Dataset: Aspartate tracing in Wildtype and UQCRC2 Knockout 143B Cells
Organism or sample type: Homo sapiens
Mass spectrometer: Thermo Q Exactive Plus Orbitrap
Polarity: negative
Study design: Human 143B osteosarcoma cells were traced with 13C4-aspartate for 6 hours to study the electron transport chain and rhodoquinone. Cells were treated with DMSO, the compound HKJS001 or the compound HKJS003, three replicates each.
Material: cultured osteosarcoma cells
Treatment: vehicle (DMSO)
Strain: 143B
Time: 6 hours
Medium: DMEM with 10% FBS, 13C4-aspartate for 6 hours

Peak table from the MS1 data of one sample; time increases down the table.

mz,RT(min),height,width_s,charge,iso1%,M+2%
164.107,11.83,2.6e4,13,-,-,-
216.915,11.86,7.2e4,73,-,-,-
157.116,11.86,6.9e4,28,-,-,-
192.102,11.86,3.5e4,48,-,-,-
77.968,11.86,3.4e4,170,-,-,-
158.128,11.86,3.3e4,12,-,-,-
186.157,11.86,2.7e4,18,-,-,-
102.063,11.86,2.3e4,6,-,-,-
186.084,11.86,2.3e4,6,-,-,-
125.899,11.88,5.5e4,6,-,-,-
304.060,11.88,2.6e4,19,-,-,-
149.060,11.91,3.0e4,55,-,-,-
113.034,11.91,2.9e4,18,-,-,-
198.113,11.91,2.7e4,23,-,-,-
198.904,11.93,2.8e4,13,-,-,-
100.925,11.93,2.5e4,13,-,-,-
78.965,11.93,2.3e4,13,-,-,-
148.050,11.96,6.1e4,7,-,-,-
220.899,11.96,2.9e4,19,-,-,-
132.055,11.98,1.2e5,13,-,-,-
120.055,11.98,5.5e4,15,-,-,-
82.040,11.98,3.4e4,19,-,-,-
97.064,11.98,2.8e4,12,-,-,-
139.039,11.98,2.8e4,28,-,-,-
165.055,11.98,2.7e4,54,-,-,-
198.923,11.98,2.6e4,23,-,-,-
295.831,11.98,4.6e4,35,-,-,-
294.831,12.00,1.3e5,57,-,-,-
91.029,12.00,6.0e4,16,-,-,-
121.051,12.00,4.4e4,12,-,-,-
136.996,12.00,4.0e4,47,-,-,-
252.924,12.00,3.1e4,44,-,-,-
177.091,12.00,2.6e4,25,-,-,-
75.993,12.00,2.5e4,23,-,-,-
127.014,12.03,3.8e4,34,-,-,-
120.044,12.03,2.8e4,18,-,-,-
196.928,12.05,3.9e4,26,-,-,-
129.037,12.05,3.2e4,28,-,-,-
108.020,12.05,3.0e4,9,-,-,-
216.853,12.08,1.9e5,57,-,-,-
110.999,12.08,5.2e4,122,-,-,-
137.034,12.08,4.5e4,32,-,-,-
152.070,12.08,2.6e4,36,-,-,-
164.107,12.08,2.4e4,7,-,-,-
296.828,12.08,2.4e4,7,-,-,-
521.983,12.08,7.0e4,26,1,20,-
157.128,12.10,8.5e4,236,-,-,-
92.024,12.10,5.9e4,4,-,-,-
136.050,12.10,4.9e4,7,-,-,-
137.096,12.10,3.6e4,54,-,-,-
124.050,12.10,3.3e4,6,-,-,-
133.065,12.10,3.3e4,36,-,-,-
93.036,12.10,3.0e4,6,-,-,-
214.188,12.10,2.9e4,31,-,-,-
211.169,12.10,2.9e4,36,-,-,-
224.915,12.10,2.4e4,4,-,-,-
126.018,12.10,2.3e4,6,-,-,-
156.138,12.13,3.2e4,35,-,-,-
543.951,12.13,3.0e4,28,1,44,-
172.976,12.13,2.7e4,12,-,-,-
194.939,12.15,5.2e4,69,-,-,-
134.959,12.15,4.0e4,48,-,-,-
143.034,12.15,3.6e4,83,-,-,-
138.946,12.15,3.6e4,64,-,-,-
233.191,12.15,3.1e4,64,-,-,-
109.028,12.15,2.8e4,29,-,-,-
140.034,12.15,2.8e4,7,-,-,-
237.134,12.15,2.7e4,6,-,-,-
99.080,12.15,2.4e4,12,-,-,-
192.915,12.15,2.3e4,18,-,-,-
579.027,12.17,8.5e4,19,1,22,-
133.086,12.17,3.0e4,15,-,-,-
183.065,12.17,2.9e4,29,-,-,-
217.853,12.20,4.6e4,42,-,-,-
198.923,12.20,3.0e4,22,-,-,-
214.926,12.20,2.4e4,26,-,-,-
126.091,12.20,2.4e4,6,-,-,-
157.116,12.22,7.1e4,29,-,-,-
118.050,12.22,4.5e4,50,-,-,-
158.943,12.22,4.2e4,54,-,-,-
186.157,12.22,2.4e4,17,-,-,-
111.080,12.22,2.4e4,9,-,-,-
184.097,12.22,2.3e4,9,-,-,-
111.007,12.25,1.8e5,6,-,-,-
176.894,12.25,3.1e4,19,-,-,-
164.107,12.25,2.4e4,7,-,-,-
88.039,12.27,1.7e5,122,-,-,-
144.065,12.27,3.2e4,26,-,-,-
113.034,12.27,2.9e4,28,-,-,-
136.996,12.27,2.5e4,6,-,-,-
119.034,12.27,2.4e4,19,-,-,-
120.044,12.27,2.4e4,13,-,-,-
137.034,12.30,4.3e4,12,-,-,-
337.796,12.30,3.7e4,25,-,-,-
137.949,12.30,3.1e4,31,-,-,-
116.923,12.30,2.7e4,9,-,-,-
400.762,12.30,2.6e4,33,1,19,58
198.113,12.30,2.4e4,19,-,-,-
107.035,12.32,1.7e5,12,-,-,-
340.795,12.32,5.2e4,29,-,-,-
